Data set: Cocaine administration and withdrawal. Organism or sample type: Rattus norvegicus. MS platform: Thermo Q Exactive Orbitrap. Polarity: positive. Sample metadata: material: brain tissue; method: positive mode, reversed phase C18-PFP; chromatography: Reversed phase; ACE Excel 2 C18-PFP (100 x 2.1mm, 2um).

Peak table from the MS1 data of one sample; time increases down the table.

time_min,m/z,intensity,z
5.09,310.4,4.1e4,-
5.09,394.3,3.1e4,-
5.10,400.4,8.3e4,-
5.10,267.2,4.7e4,-
5.11,519.9,8.6e4,-
5.11,262.0,7.4e4,-
5.11,454.0,6.7e4,-
5.11,268.4,3.4e4,-
5.11,329.2,3.2e4,-
5.11,146.2,2.6e4,-
5.11,459.4,2.6e4,-
5.11,341.1,1.0e5,-
5.11,347.2,9.8e4,-
5.11,539.5,9.6e4,-
5.11,570.1,9.5e4,1
5.11,545.5,6.5e4,-
5.11,383.7,3.9e4,-
5.11,327.2,3.8e4,-
5.11,523.2,3.4e4,-
5.12,202.1,4.1e4,-
5.12,296.1,3.5e4,-
5.12,388.3,3.3e4,-
5.13,417.3,2.6e4,-
5.13,211.2,2.6e4,-
5.14,229.2,1.2e5,-
5.14,283.2,9.3e4,-
5.14,228.3,4.5e4,-
5.14,245.1,4.3e4,-
5.14,256.3,3.0e4,-
5.14,244.1,1.0e5,-
5.14,278.0,6.9e4,-
5.14,621.6,5.2e4,1
5.14,223.2,4.0e4,-
5.14,277.2,3.9e4,-
5.14,275.2,3.2e4,-
5.15,265.2,7.1e4,-
5.15,243.1,5.6e4,-
5.15,428.4,4.6e4,-
5.15,276.2,4.5e4,-
5.15,103.2,4.4e4,-
5.15,282.3,3.9e4,-
5.15,160.3,3.9e4,-
5.15,259.2,3.6e4,-
5.15,193.2,3.1e4,-
5.15,207.2,2.6e4,-
5.16,354.3,1.1e5,1
5.16,359.4,1.0e5,-
5.16,236.2,4.7e4,-
5.16,456.0,3.8e4,-
5.16,595.3,3.6e4,-
5.16,241.2,2.7e4,-
5.16,237.2,2.5e4,-
5.16,383.0,1.0e5,1
5.16,647.1,9.8e4,1
5.16,669.2,7.0e4,-
5.16,455.4,4.4e4,-
5.16,575.3,4.2e4,1
5.16,596.4,3.7e4,-
5.16,377.0,3.7e4,-
5.16,646.2,3.6e4,-
5.16,489.5,3.1e4,-
5.16,589.8,3.0e4,-
5.16,441.1,2.9e4,-
5.16,457.1,2.7e4,-
5.16,597.4,2.7e4,-
5.16,407.2,2.6e4,-
5.17,345.3,4.8e4,-
5.17,95.3,4.8e4,-
5.17,322.2,3.2e4,-
5.17,213.1,2.9e4,-
5.17,669.6,2.9e4,-
5.17,382.2,2.7e4,-
5.17,344.1,2.7e4,-
5.17,393.3,2.5e4,-
5.18,466.2,6.8e4,-
5.18,343.3,5.5e4,-
5.18,320.1,5.1e4,-
5.18,574.2,4.3e4,-
5.18,297.2,3.9e4,-
5.18,471.4,3.1e4,-
5.19,294.1,4.9e4,-
5.19,200.1,4.4e4,-
5.19,626.3,3.1e4,-
5.19,157.2,2.8e4,-
5.19,387.3,2.7e4,-
5.19,533.2,2.7e4,-
5.19,235.2,1.0e5,-
5.19,331.4,5.0e4,-
5.19,617.6,4.2e4,-
5.19,611.3,3.6e4,-
5.19,341.3,3.1e4,-
5.19,674.4,3.1e4,-
5.20,642.2,9.8e4,1
5.20,426.3,7.6e4,1
5.20,679.7,3.9e4,-
5.20,534.0,3.6e4,-
5.21,105.0,7.5e4,-
5.21,191.2,4.3e4,-
5.21,249.2,3.2e4,-
5.21,457.5,3.2e4,-
